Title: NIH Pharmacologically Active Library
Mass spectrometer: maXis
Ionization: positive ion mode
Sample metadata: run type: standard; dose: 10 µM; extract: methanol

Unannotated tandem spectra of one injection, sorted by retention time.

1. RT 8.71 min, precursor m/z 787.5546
122.096 35
123.089 17
133.988 17
158.969 16
250.141 25
277.155 18
293.177 21
299.744 16
305.157 25
341.118 16
341.199 17
346.166 22
383.172 17
385.232 18
419.246 16
436.290 20
442.260 16
487.301 18
545.350 34
551.329 32
601.414 17
727.508 19
728.522 21
729.508 17
785.174 24
785.497 19
786.002 20
787.546 100

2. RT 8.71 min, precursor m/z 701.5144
122.104 7
133.091 8
150.097 8
157.179 8
174.090 8
245.999 7
302.129 13
322.164 8
349.220 8
357.168 8
361.234 9
376.180 8
403.251 8
431.252 9
445.544 9
459.304 7
477.247 11
488.285 11
515.374 8
589.371 21
590.381 14
640.455 8
645.456 8
667.676 8
688.369 8
698.489 12
699.954 12
701.505 100

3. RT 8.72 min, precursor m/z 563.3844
137.130 10
145.102 11
158.966 12
172.066 9
174.087 12
182.089 11
192.110 9
225.966 12
226.964 15
282.296 13
316.767 16
361.261 11
363.181 11
369.170 11
425.237 10
443.328 11
444.268 10
452.305 11
505.288 10
505.333 13
511.310 10
524.413 11
560.151 11
560.381 10
561.311 10
561.380 27
561.450 9
563.380 100

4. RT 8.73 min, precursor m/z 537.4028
94.068 43
109.101 47
125.997 42
129.989 43
135.124 43
138.092 46
159.903 41
176.107 48
220.157 42
248.167 100
266.185 49
274.181 45
281.215 49
291.212 39
294.765 45
304.230 40
308.802 44
329.157 51
336.385 54
350.705 48
361.264 58
369.206 84
389.231 39
393.156 41
393.764 39
426.790 42
446.284 41
490.465 47

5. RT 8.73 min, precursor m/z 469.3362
89.037 68
119.839 55
120.083 79
129.987 68
130.066 64
131.085 81
135.925 66
139.102 55
148.109 55
171.008 68
190.019 98
198.140 74
215.128 60
270.316 60
311.304 100
329.163 60
329.170 49
329.184 98
330.172 64
369.757 89
380.454 51
393.124 89
442.466 79
447.306 49
450.333 60
467.310 59
467.343 87
467.373 89

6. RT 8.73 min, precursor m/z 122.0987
82.058 25
106.066 100
106.980 30
107.073 71
107.878 15
108.074 34
108.093 19

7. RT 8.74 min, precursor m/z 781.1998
122.099 55
123.096 87
129.987 75
148.061 46
149.053 46
150.050 59
207.030 58
209.030 46
210.047 43
239.094 58
255.247 49
268.001 75
268.993 72
281.048 100
285.008 76
286.009 64
299.061 89
341.017 86
351.891 48
355.083 59
356.070 46
357.069 68
374.101 59
417.042 69
619.445 48
739.119 45
767.976 44
776.527 46

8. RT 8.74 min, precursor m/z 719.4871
175.081 34
191.063 32
194.087 30
234.155 30
238.108 37
279.125 40
341.159 31
342.218 34
379.279 33
407.234 30
415.099 30
446.338 30
449.957 30
493.383 37
504.917 32
549.332 56
551.289 52
605.442 31
606.355 42
607.346 34
624.404 32
658.461 100
659.459 49
660.464 30
716.467 51
716.533 36
716.733 38
716.983 37

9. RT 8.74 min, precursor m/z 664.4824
206.119 15
217.144 30
231.102 15
232.136 15
234.151 27
235.154 23
260.131 28
262.144 16
278.139 72
280.147 21
334.197 15
336.218 25
345.160 25
380.208 27
383.131 39
398.211 22
402.229 24
440.222 34
492.330 30
493.354 19
495.265 40
496.262 16
551.327 45
551.369 17
552.344 84
553.358 29
607.392 35
664.479 100

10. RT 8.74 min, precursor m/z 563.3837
158.981 50
175.076 45
180.953 50
186.119 46
199.122 44
205.114 41
226.975 43
269.123 41
282.263 47
283.285 38
291.161 40
332.175 48
340.181 40
347.166 44
348.268 45
399.272 42
433.709 39
449.307 51
450.304 48
482.274 45
517.508 50
519.325 41
522.396 40
524.390 41
560.363 52
560.495 39
561.319 96
561.398 100

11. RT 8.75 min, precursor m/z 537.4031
109.099 45
115.074 39
129.991 45
135.020 39
139.095 42
172.113 47
192.173 57
197.975 45
198.126 40
248.168 46
272.243 49
282.197 42
282.903 44
306.714 47
325.164 49
345.902 47
369.204 66
371.213 40
395.828 41
427.255 40
434.730 54
461.454 42
508.573 41
510.847 44
511.270 42
534.829 45
535.325 92
535.389 100

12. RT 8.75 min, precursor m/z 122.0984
50.913 20
106.068 80
107.072 100
108.080 40
108.947 19
120.083 29
122.099 62

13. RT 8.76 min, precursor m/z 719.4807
98.061 33
155.085 34
165.056 31
206.093 34
219.062 32
221.083 31
222.084 35
235.152 35
255.171 30
265.086 31
267.084 71
281.155 34
285.131 33
335.215 40
379.286 52
497.245 35
523.074 33
531.355 35
533.285 41
537.388 48
607.343 100
610.355 43
659.460 35
661.471 42
663.400 41
701.427 38
715.537 31
717.429 35

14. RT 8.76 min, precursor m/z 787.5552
108.078 20
122.093 41
123.100 31
172.116 12
207.003 14
224.091 15
256.122 13
260.128 12
277.158 24
300.157 16
305.149 21
323.161 20
351.225 19
361.212 12
362.202 20
379.229 16
497.355 12
570.401 15
675.420 13
705.533 21
707.550 16
727.525 91
728.526 30
729.520 16
762.322 13
784.193 12
785.172 22
787.544 100

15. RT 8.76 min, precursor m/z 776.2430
90.978 26
149.048 63
179.065 28
223.063 85
267.000 42
274.755 25
281.054 72
282.059 39
285.003 60
285.094 26
296.141 25
299.058 43
300.074 43
313.098 26
341.021 45
355.069 71
356.066 40
359.036 100
360.036 41
371.102 31
533.334 29
562.372 26
628.733 26
641.902 30
663.410 30
693.485 28
720.462 33
773.590 28

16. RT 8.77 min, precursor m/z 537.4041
145.011 20
147.115 19
150.085 20
175.142 22
180.100 31
227.128 20
290.174 20
319.213 18
336.807 24
369.205 100
371.203 21
381.394 19
383.367 18
386.100 20
397.211 22
411.184 23
421.236 21
425.016 23
430.140 19
439.740 18
470.459 24
481.121 19
488.031 21
500.286 21
515.780 19
529.201 22
535.398 28
535.465 30

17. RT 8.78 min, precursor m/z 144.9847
72.891 21
103.974 25
104.049 18
105.062 18
115.055 18
121.966 100
123.965 15
128.051 13
130.064 20
131.064 36
131.960 14
133.966 21

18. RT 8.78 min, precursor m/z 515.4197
81.087 14
105.001 12
108.053 12
115.022 64
117.019 13
123.111 15
134.039 15
134.885 12
135.117 17
136.032 18
143.017 100
145.020 13
161.031 22
164.147 14
179.097 15
180.140 16
202.974 14
212.149 13
222.084 12
287.286 14
339.323 14
342.259 20
365.933 17
429.331 14
452.291 15
476.301 13
477.308 13
513.408 19

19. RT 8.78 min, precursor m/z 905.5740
219.063 14
257.113 31
285.110 22
296.161 14
303.121 48
309.127 15
313.103 16
314.171 21
324.155 30
331.118 18
332.131 14
342.166 16
349.126 59
350.133 16
406.184 16
423.191 20
670.429 14
726.487 16
730.455 17
842.569 28
843.574 20
845.551 21
847.547 18
848.528 15
902.596 100
903.090 15
903.602 50
905.563 79

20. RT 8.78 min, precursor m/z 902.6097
268.170 33
275.125 26
285.111 32
286.175 27
303.128 62
309.134 30
313.106 28
314.175 34
321.136 39
331.118 30
342.170 54
349.126 100
350.130 34
359.177 34
367.148 46
370.159 44
406.185 31
670.429 44
731.433 26
733.399 33
782.548 26
785.512 29
786.505 35
840.566 26
842.564 59
845.535 59
899.587 60
900.584 73

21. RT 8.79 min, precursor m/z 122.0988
76.916 22
85.997 13
106.066 21
107.073 100
108.075 20
119.906 12
120.081 22
122.097 23

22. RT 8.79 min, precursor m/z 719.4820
70.952 9
72.976 10
96.092 10
161.063 10
193.092 14
220.060 10
221.078 19
237.078 10
239.093 17
247.056 11
249.081 10
265.069 12
267.085 28
280.161 9
285.105 17
292.167 11
335.222 9
341.155 15
478.240 9
489.306 11
537.394 18
537.479 10
549.346 17
607.337 18
607.374 10
661.460 18
716.506 12
719.473 100

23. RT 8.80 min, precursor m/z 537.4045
117.014 19
133.100 17
151.150 17
196.167 23
209.156 21
219.184 18
220.184 20
228.197 18
234.774 17
237.186 18
243.189 22
252.197 18
271.751 19
327.123 24
333.406 19
360.788 17
369.205 100
370.204 19
393.483 22
412.783 20
421.686 19
423.269 18
426.420 21
448.531 18
451.990 17
514.574 17
530.020 18
535.399 64

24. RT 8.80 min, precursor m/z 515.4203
66.907 5
88.868 5
89.007 6
90.081 4
91.005 5
104.998 8
115.022 21
122.100 4
123.874 4
124.083 4
133.036 5
135.993 4
143.015 100
143.062 5
144.020 7
145.016 4
157.097 4
160.803 5
161.019 5
172.160 5
231.138 5
245.111 4
336.812 5
345.266 5
405.280 4
408.783 5
477.313 4
513.462 5

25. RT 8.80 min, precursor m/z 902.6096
257.120 20
267.103 15
268.171 10
275.126 12
285.117 19
296.164 19
303.125 44
304.122 14
314.182 18
321.129 11
331.115 30
342.174 12
343.178 10
349.128 48
361.187 11
367.142 20
406.184 10
670.426 12
674.411 13
730.454 14
782.556 10
841.569 10
842.581 18
843.587 17
845.537 19
899.600 13
900.586 19
902.596 100

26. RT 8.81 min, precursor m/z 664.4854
188.145 24
216.141 33
232.128 28
234.143 41
242.112 23
260.122 49
266.138 28
278.139 97
290.207 23
306.132 32
309.229 25
324.145 43
334.197 52
336.226 31
348.224 24
372.261 29
380.205 56
381.209 24
396.231 24
396.237 29
440.239 37
492.333 24
495.268 27
510.346 28
551.329 25
552.353 100
553.363 58
662.494 67

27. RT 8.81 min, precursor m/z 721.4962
144.845 13
175.078 35
177.088 17
191.073 15
193.082 40
209.041 14
221.081 26
233.191 13
242.767 13
249.073 35
259.144 13
265.068 23
267.087 31
285.099 42
323.165 15
335.223 21
351.223 13
391.282 19
537.384 14
564.429 13
607.346 25
608.329 15
610.369 14
661.461 34
662.466 13
665.209 14
719.466 85
721.486 100

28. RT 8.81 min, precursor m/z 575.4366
96.026 27
129.825 28
130.159 27
150.940 25
168.938 47
169.950 29
179.142 32
180.097 29
190.994 27
191.842 30
196.948 25
206.202 34
208.134 30
227.146 28
238.142 45
240.960 100
241.961 28
242.957 33
254.138 30
266.839 28
282.270 30
295.186 28
295.295 26
409.144 29
416.686 35
513.459 35
572.470 26
573.413 70

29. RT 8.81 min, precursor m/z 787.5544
107.059 36
108.060 37
122.098 100
211.141 35
229.214 34
233.148 34
280.035 32
305.145 75
311.128 39
312.214 37
317.185 32
323.150 43
323.179 35
324.164 32
362.218 32
402.177 37
411.256 40
418.236 34
513.049 44
515.391 37
559.228 37
560.835 35
684.510 32
727.518 82
728.539 46
730.528 45
765.011 37
785.247 32

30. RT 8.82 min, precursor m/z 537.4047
79.091 32
188.846 28
199.089 23
215.119 24
232.207 27
236.145 26
248.164 26
250.909 26
261.060 31
273.272 23
283.137 24
283.999 28
294.840 23
327.382 24
355.293 27
369.205 100
370.207 30
386.201 25
393.167 23
404.703 24
411.861 30
452.794 27
463.195 25
493.431 29
493.935 24
514.912 28
529.113 25
535.399 46

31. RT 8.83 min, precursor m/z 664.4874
135.113 40
161.063 32
216.135 44
233.141 34
234.148 44
260.119 40
278.138 77
291.217 30
324.146 43
330.150 32
334.205 40
335.202 39
372.257 54
380.208 56
390.270 34
398.225 34
438.242 34
440.233 38
492.341 43
493.334 30
508.369 36
550.373 32
551.337 33
552.344 100
553.347 55
607.381 43
661.435 37
662.491 66

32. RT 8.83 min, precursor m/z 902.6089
257.117 80
267.102 43
285.107 56
287.120 43
297.156 46
303.122 45
313.113 64
315.170 42
321.133 78
331.113 60
332.185 42
342.171 92
349.129 75
352.153 49
360.180 49
388.176 55
389.171 47
400.251 52
406.190 42
423.206 57
558.305 48
670.428 66
730.454 100
782.543 55
842.581 70
843.573 42
845.539 85
900.567 55

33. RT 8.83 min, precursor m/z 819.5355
159.076 25
191.068 23
203.109 52
214.098 23
217.089 25
231.098 39
243.105 34
259.094 46
265.103 39
272.163 23
283.123 35
287.091 43
305.100 55
306.108 27
323.113 100
324.126 24
361.171 23
379.177 32
532.293 24
645.406 38
647.378 34
649.386 22
704.438 24
759.499 68
760.504 28
761.504 38
816.564 81
817.565 91

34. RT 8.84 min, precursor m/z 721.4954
180.142 13
193.083 17
207.140 19
221.076 29
233.127 17
247.061 16
249.077 26
253.225 13
265.078 18
265.144 14
267.088 22
268.098 13
285.098 17
452.303 22
495.285 13
537.392 15
549.334 17
550.347 19
607.351 21
607.390 13
609.377 15
659.436 15
660.454 21
661.467 19
662.442 13
663.459 14
685.436 15
719.464 100

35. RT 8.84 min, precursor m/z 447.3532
107.089 38
114.096 17
121.101 20
132.080 18
149.024 100
149.870 23
150.027 20
151.047 28
154.076 16
163.149 18
164.083 16
175.144 14
241.194 22
260.135 15
267.082 16
279.123 14
280.168 17
296.229 14
317.196 16
318.200 16
329.167 16
343.998 17
347.173 15
362.282 18
386.213 15
399.248 15
445.289 21
445.343 35

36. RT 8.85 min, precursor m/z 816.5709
163.075 25
231.100 39
241.082 19
259.098 62
260.098 24
277.106 37
287.091 37
298.136 21
299.142 19
305.101 43
323.111 67
324.116 20
335.153 18
532.298 20
535.263 21
536.257 24
644.414 25
645.420 23
647.379 37
700.490 20
753.530 27
756.530 29
757.552 19
759.503 48
760.512 38
813.547 33
814.549 60
816.564 100

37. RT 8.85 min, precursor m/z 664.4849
214.126 28
250.145 22
278.137 42
290.208 24
306.148 21
324.145 40
327.089 22
334.200 31
335.200 23
338.162 23
372.254 27
380.208 25
383.140 55
392.276 24
438.243 23
439.192 48
440.231 31
446.322 28
492.335 22
495.265 59
497.263 23
507.382 23
550.375 21
551.335 29
552.346 79
553.350 32
662.496 32
664.482 100

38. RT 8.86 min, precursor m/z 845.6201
47.982 12
163.124 13
191.104 13
207.104 19
220.183 23
251.084 13
261.093 12
323.108 14
390.156 12
509.242 12
511.342 16
561.349 24
562.343 13
621.355 22
622.372 15
628.539 12
631.401 15
672.488 13
673.442 33
674.477 25
733.491 26
734.481 13
785.601 15
808.026 16
843.529 15
843.545 12
843.628 23
845.611 100

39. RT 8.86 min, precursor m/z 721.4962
121.062 29
136.116 36
144.176 27
175.080 28
176.869 26
181.095 31
203.087 25
210.081 34
221.079 83
227.179 26
247.063 27
249.075 64
268.093 26
283.071 24
306.205 30
331.139 26
384.350 27
537.402 33
538.405 36
549.350 64
607.348 24
609.372 24
610.342 31
658.485 24
661.468 28
662.479 28
686.950 24
719.469 100

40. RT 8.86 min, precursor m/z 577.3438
143.019 15
147.120 17
152.954 16
156.878 16
163.151 13
168.940 29
170.940 42
199.023 18
213.086 13
218.189 13
240.792 16
240.957 100
241.968 17
242.959 26
243.956 19
258.978 17
295.319 15
296.206 16
396.708 16
409.151 21
409.189 15
410.149 21
411.143 29
463.289 27
518.351 16
575.370 26
575.424 19
575.501 14

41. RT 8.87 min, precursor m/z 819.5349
185.096 10
213.089 9
231.105 15
241.087 9
259.098 20
260.098 9
261.113 12
277.110 15
278.109 9
283.121 9
287.094 21
305.102 52
323.111 32
379.174 18
419.161 10
475.233 18
532.256 9
532.304 10
645.417 9
647.377 17
700.478 9
757.542 14
759.494 34
760.500 13
761.511 14
816.555 38
817.562 27
819.523 100

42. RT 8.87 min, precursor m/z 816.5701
179.076 16
213.090 17
231.102 41
241.088 36
259.099 51
277.105 80
283.119 18
287.087 29
305.102 51
323.115 51
362.160 19
379.173 15
380.168 18
532.294 28
537.397 19
587.338 27
644.415 21
645.416 21
647.381 29
699.478 27
704.434 16
754.548 23
756.536 32
759.499 60
761.504 15
813.562 20
814.553 52
816.562 100

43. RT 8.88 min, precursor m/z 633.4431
117.075 14
119.058 12
122.094 14
123.092 14
133.103 11
149.055 13
239.057 12
242.079 15
259.122 12
279.047 12
291.162 15
293.135 15
368.275 13
393.200 11
409.175 13
410.188 14
411.221 12
419.271 16
447.244 15
465.262 17
466.222 12
476.333 13
521.309 40
522.308 27
530.365 12
631.387 13
631.439 32
633.435 100

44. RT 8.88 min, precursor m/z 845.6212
107.049 12
121.064 11
138.090 10
207.102 21
219.019 11
233.080 15
235.099 33
279.088 28
345.285 11
449.225 31
509.234 14
559.332 12
560.690 12
561.332 18
562.356 11
618.390 17
623.390 12
673.461 18
730.499 13
781.322 11
785.572 18
831.528 11
841.504 11
842.559 13
842.606 13
843.604 18
843.649 20
845.617 100

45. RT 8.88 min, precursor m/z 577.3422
95.084 16
147.123 16
168.938 19
186.955 18
188.954 15
199.150 15
222.942 14
224.949 20
227.089 14
233.997 15
240.957 100
242.961 34
255.155 14
282.284 16
295.307 29
351.187 15
367.214 19
409.150 36
410.147 15
410.153 25
411.140 21
413.140 16
447.307 15
574.409 23
574.519 16
574.917 14
575.411 20
575.424 21

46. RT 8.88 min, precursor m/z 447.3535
61.024 20
95.089 37
121.104 31
149.025 100
150.024 27
175.142 21
179.086 32
187.147 18
189.167 36
207.026 26
220.173 21
224.195 22
235.235 27
238.162 22
248.108 20
262.142 25
325.240 32
325.305 30
335.168 17
363.311 31
432.302 32
444.344 16
445.280 24
445.327 20
445.355 23
445.482 16
447.347 40

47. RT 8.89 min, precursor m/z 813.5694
194.110 33
231.104 48
244.171 46
246.140 35
270.148 50
272.165 37
274.147 54
288.156 52
293.175 47
294.175 37
302.136 33
323.110 42
334.167 62
344.146 37
362.161 79
468.278 40
481.768 32
532.286 50
588.345 37
619.427 34
641.410 41
644.417 98
700.480 43
704.443 35
705.446 39
753.543 75
756.531 70
813.560 100

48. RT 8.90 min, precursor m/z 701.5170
147.101 8
245.160 8
260.121 8
306.130 11
348.164 10
364.240 8
375.196 27
376.182 15
415.255 11
441.206 12
459.319 19
477.256 9
481.257 9
481.982 9
482.270 12
498.244 9
505.322 11
550.368 8
589.320 8
589.373 13
591.383 12
592.389 9
594.403 10
645.359 21
646.366 10
698.512 10
699.857 9
701.508 100

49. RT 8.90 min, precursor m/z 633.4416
44.950 24
57.042 25
107.054 34
133.100 19
150.124 21
151.072 25
152.035 19
176.147 20
184.225 20
195.064 20
219.172 22
246.124 20
302.099 22
356.281 20
371.171 24
377.838 21
409.192 23
410.193 20
514.659 21
521.307 100
522.291 29
522.327 22
523.328 40
535.312 21
554.377 30
564.361 19
630.471 25
631.445 44

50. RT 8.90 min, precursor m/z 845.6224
122.093 30
155.078 30
207.100 99
219.171 52
235.094 93
251.098 54
262.194 37
279.083 68
297.099 74
304.128 30
379.240 36
412.306 35
479.294 32
561.341 51
562.317 44
618.411 37
621.351 33
673.462 100
730.554 30
733.496 37
734.480 48
783.566 63
785.578 95
786.601 34
798.785 32
842.634 54
842.671 54
843.557 76

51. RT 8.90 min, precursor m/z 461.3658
123.118 44
143.090 52
149.978 37
170.126 39
179.163 56
192.184 40
217.188 49
229.139 30
234.140 51
248.171 47
280.178 44
300.085 59
307.178 32
310.265 49
317.171 31
353.345 30
374.014 37
374.330 24
376.188 43
377.208 33
393.357 63
403.359 41
410.667 51
418.391 34
458.462 39
459.221 40
459.348 33
461.362 100
